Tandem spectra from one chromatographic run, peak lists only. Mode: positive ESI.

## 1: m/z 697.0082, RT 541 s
m/z (Th)  int
384.330  100
563.380  50
337.106  46
505.344  46
693.466  45
175.135  41
117.092  36
401.359  36
694.474  35
115.078  34

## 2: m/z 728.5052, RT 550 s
m/z (Th)  int
728.506  100
725.507  7
725.839  7
726.175  7
726.504  4
447.297  2
117.092  2
389.256  1
726.846  1
621.429  1

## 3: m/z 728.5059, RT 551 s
m/z (Th)  int
728.506  100
725.836  5
725.504  4
726.173  2
447.299  2
726.505  1
726.847  1
563.397  1
505.336  1
175.133  1

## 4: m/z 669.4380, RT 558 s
m/z (Th)  int
669.439  100
667.406  19
646.421  5

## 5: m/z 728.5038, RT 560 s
m/z (Th)  int
728.504  100
725.839  55
725.507  34
726.176  28
726.506  25
726.838  9
175.133  5
568.510  5
337.104  5
726.993  4

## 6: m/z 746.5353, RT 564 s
m/z (Th)  int
505.342  100
389.253  97
447.296  96
117.092  87
175.134  87
621.426  72
679.463  71
563.384  69
233.176  58
737.508  51

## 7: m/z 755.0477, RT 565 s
m/z (Th)  int
447.300  100
505.339  74
389.255  63
117.090  52
621.426  50
679.469  49
186.124  40
506.348  40
737.512  37
563.377  34

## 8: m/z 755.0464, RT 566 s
m/z (Th)  int
447.298  100
505.340  94
563.376  77
117.094  70
215.147  59
679.471  59
389.255  49
561.369  44
157.102  43
387.234  37

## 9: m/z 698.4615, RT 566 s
m/z (Th)  int
698.456  100
337.107  8
87.047  7
675.450  5
695.503  5
384.328  5

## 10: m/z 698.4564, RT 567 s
m/z (Th)  int
698.456  100
675.453  5

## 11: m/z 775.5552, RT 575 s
m/z (Th)  int
505.340  100
447.298  97
563.382  85
389.255  83
117.090  79
621.424  78
175.134  71
679.471  59
737.509  46
233.176  43

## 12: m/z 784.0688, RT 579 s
m/z (Th)  int
679.464  100
337.104  94
447.296  74
563.376  65
505.341  62
621.426  56
117.091  54
725.838  54
737.510  53
389.263  52

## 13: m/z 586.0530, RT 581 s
m/z (Th)  int
558.022  100
586.052  37
559.032  11
475.999  10
582.888  7
337.109  6
455.983  5

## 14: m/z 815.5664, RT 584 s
m/z (Th)  int
815.568  100
337.105  4
563.387  4
117.092  2
679.460  2
447.286  2
505.339  2
795.553  2
186.124  2

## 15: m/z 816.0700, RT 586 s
m/z (Th)  int
816.069  100
814.562  8
337.105  2
389.257  2
447.291  2
563.386  2
505.337  1
621.426  1
115.075  1
814.475  1

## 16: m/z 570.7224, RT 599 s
m/z (Th)  int
570.720  100
568.492  5
174.072  4
156.103  4

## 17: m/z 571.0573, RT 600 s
m/z (Th)  int
571.055  100
175.069  9
568.498  6
174.076  6
249.058  5
389.258  5
155.080  5
337.112  3
365.145  3
247.047  3

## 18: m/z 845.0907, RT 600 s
m/z (Th)  int
845.089  100
843.581  12
505.338  2
157.104  2
447.295  2
99.083  1
737.516  1
563.384  1
795.546  1
117.093  1

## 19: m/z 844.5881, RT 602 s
m/z (Th)  int
844.587  100
447.299  2
505.336  2
389.259  2
621.422  2
215.142  2
563.380  2
117.094  1
175.132  1
87.046  1

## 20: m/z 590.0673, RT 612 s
m/z (Th)  int
590.069  100
203.094  5
174.074  5
155.080  4
559.028  3
232.116  2
204.092  2
587.054  2

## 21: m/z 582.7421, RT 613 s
m/z (Th)  int
558.022  100
447.296  38
467.315  37
389.253  34
438.289  32
505.339  27
371.242  26
380.246  25
351.224  23
429.288  22

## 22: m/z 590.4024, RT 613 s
m/z (Th)  int
590.403  100
174.074  3
203.095  3
232.114  3
505.337  3
559.020  2
367.139  2
560.007  2
175.066  2
481.228  2

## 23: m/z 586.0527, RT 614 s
m/z (Th)  int
558.019  100
586.055  44
389.255  28
467.310  25
409.269  23
447.295  23
438.297  20
380.253  16
174.074  15
117.092  14

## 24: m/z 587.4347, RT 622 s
m/z (Th)  int
558.019  100
117.090  31
475.995  15
115.076  11
175.134  9
559.021  8
157.126  8
393.979  7
99.080  6
455.989  6

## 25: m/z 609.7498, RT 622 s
m/z (Th)  int
609.752  100
261.133  4
204.090  4
438.288  4
389.255  3
607.415  3
505.333  3
447.299  3

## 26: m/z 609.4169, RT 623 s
m/z (Th)  int
609.416  100
174.074  4
203.096  3
155.079  2
233.112  2
313.204  2
117.090  2
496.336  2
438.284  2
290.152  1

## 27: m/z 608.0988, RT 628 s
m/z (Th)  int
232.115  100
203.093  91
249.064  50
155.081  48
380.246  47
175.069  45
117.089  42
175.137  39
389.253  35
563.387  35

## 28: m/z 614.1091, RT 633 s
m/z (Th)  int
108.087  100
117.092  55
447.299  52
87.046  46
233.173  43
558.019  42
307.106  35
175.135  35
610.749  34
115.076  33

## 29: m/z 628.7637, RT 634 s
m/z (Th)  int
628.761  100
625.043  5
203.093  4
467.308  4
174.070  4
513.260  3
447.300  3
175.131  3
597.318  3
286.887  3

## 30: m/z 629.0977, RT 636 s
m/z (Th)  int
629.097  100
447.292  4
117.091  4
621.424  3
438.289  2
409.268  2
563.378  2
203.091  2
313.202  2
445.280  2

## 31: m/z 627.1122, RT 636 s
m/z (Th)  int
624.037  100
625.039  14
542.014  9
623.037  8

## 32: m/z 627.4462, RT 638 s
m/z (Th)  int
624.037  100
625.035  13
542.016  9
623.032  5
203.094  4
480.000  4

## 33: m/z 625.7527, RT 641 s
m/z (Th)  int
623.035  100
622.032  93
624.037  18
540.009  15
541.012  9
477.991  7
558.019  5
393.974  4

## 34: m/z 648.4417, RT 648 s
m/z (Th)  int
648.444  100
337.107  32
338.111  6
175.136  3
563.382  2
467.318  2
380.250  2
496.835  2
603.397  2
447.276  2

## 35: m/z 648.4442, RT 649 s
m/z (Th)  int
648.447  100
337.107  21
117.092  4
338.112  3
409.269  3
389.250  3
525.347  2
563.381  2
505.336  2
438.293  2

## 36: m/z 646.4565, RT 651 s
m/z (Th)  int
337.107  100
467.310  50
203.090  47
389.254  44
505.336  41
447.295  40
563.380  39
496.337  39
621.421  37
409.270  37

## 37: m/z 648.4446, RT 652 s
m/z (Th)  int
648.446  100
337.106  11
447.296  3
389.252  3
438.289  2
467.314  2
175.133  2
409.265  2
505.340  2
496.330  2

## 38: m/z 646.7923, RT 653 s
m/z (Th)  int
337.107  100
447.294  44
389.250  41
203.092  35
496.332  33
232.113  29
505.339  28
409.268  27
467.312  23
563.389  21

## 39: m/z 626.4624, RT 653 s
m/z (Th)  int
623.036  100
624.037  26
541.011  10

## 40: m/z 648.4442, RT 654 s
m/z (Th)  int
648.444  100
337.106  9
409.268  3
389.253  3
505.341  3
438.296  3
447.292  3
563.379  3
467.311  2
621.426  2

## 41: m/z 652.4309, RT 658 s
m/z (Th)  int
337.105  100
649.115  98
648.779  96
649.448  56
338.111  17
648.444  14
649.778  12
505.338  9
175.068  6
174.072  5

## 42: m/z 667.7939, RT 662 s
m/z (Th)  int
667.790  100
467.312  6
505.342  5
389.249  4
261.132  4
380.254  3
115.076  3

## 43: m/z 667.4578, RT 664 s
m/z (Th)  int
667.457  100
467.311  6
380.244  4
261.138  3
447.299  3
186.126  3
389.250  3
505.338  3
621.416  3
664.472  3

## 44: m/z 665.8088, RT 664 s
m/z (Th)  int
409.267  100
447.297  82
438.281  78
389.251  77
563.373  59
380.249  57
438.796  54
496.332  46
351.229  41
622.433  40

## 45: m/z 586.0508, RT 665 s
m/z (Th)  int
558.021  100
586.047  41
559.022  12
475.996  11
413.974  7
494.011  6
455.990  5

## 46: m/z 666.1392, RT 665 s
m/z (Th)  int
409.271  100
447.293  96
621.418  77
467.315  75
438.285  71
505.331  57
563.380  57
313.196  56
117.091  54
663.472  51

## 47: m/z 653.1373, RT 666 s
m/z (Th)  int
337.106  100
108.085  15
175.135  15
338.108  14
117.092  12
389.251  9
621.423  7
233.176  6
447.296  6
166.131  6

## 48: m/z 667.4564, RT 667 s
m/z (Th)  int
667.457  100
447.293  5
380.251  4
467.310  4
438.289  4
186.126  4
409.267  4
621.427  3
505.333  3
496.330  3

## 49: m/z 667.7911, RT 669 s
m/z (Th)  int
667.792  100
505.336  4
438.287  4
447.297  4
621.422  3
563.374  3
467.312  3
389.253  2
409.266  2
351.226  2

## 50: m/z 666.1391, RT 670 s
m/z (Th)  int
438.290  100
409.271  79
505.334  73
389.254  73
467.309  68
447.296  63
563.382  62
380.251  55
117.093  51
621.422  47

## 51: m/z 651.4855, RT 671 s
m/z (Th)  int
337.104  100
108.086  29
338.107  26
648.446  19
117.092  19
175.133  17
157.124  15
563.382  14
505.337  14
447.296  14

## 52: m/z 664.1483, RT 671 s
m/z (Th)  int
447.293  100
389.251  76
438.287  73
525.355  68
467.813  66
409.769  65
467.310  64
409.269  60
438.792  60
505.336  56

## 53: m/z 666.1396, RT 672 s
m/z (Th)  int
438.289  100
447.296  83
409.268  83
505.335  82
389.252  75
380.251  73
467.308  65
525.351  65
621.426  63
351.225  48

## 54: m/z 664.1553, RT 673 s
m/z (Th)  int
447.298  100
438.288  98
409.269  85
175.135  69
389.255  67
621.420  61
505.337  60
117.092  60
496.833  59
380.247  52

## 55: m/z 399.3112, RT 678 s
m/z (Th)  int
399.312  100
352.676  15
115.963  11
116.969  9
353.188  8
133.974  8
147.118  6
117.957  6
397.305  6
208.049  5

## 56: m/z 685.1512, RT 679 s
m/z (Th)  int
679.473  100
389.256  94
337.107  80
496.834  68
467.313  67
447.296  66
525.857  56
563.387  54
438.790  52
380.250  51

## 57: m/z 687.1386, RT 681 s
m/z (Th)  int
687.141  100
496.341  5
389.255  4
438.287  4
679.469  4
447.295  4
467.316  4
525.355  4
409.265  4
467.807  3

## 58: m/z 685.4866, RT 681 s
m/z (Th)  int
447.294  100
438.289  71
438.790  63
186.128  60
409.266  59
505.339  58
563.385  55
679.462  49
389.251  48
117.091  44

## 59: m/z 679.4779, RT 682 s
m/z (Th)  int
365.137  100
337.104  38
366.141  25
505.335  15
438.292  14
677.421  13
338.111  13
467.315  12
496.837  11
447.293  11

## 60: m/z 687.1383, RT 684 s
m/z (Th)  int
687.139  100
389.254  6
438.289  5
679.459  4
621.423  4
563.384  3
380.245  3
447.295  3
496.330  3
467.308  3

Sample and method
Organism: Homo sapiens
MS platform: maXis
Preparation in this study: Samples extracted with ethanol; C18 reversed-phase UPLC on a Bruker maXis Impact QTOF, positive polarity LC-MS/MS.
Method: C18 RP-UPLC maXis Impact positive mode
Material: skin swab
Clinical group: healthy late preterm infant
Accession: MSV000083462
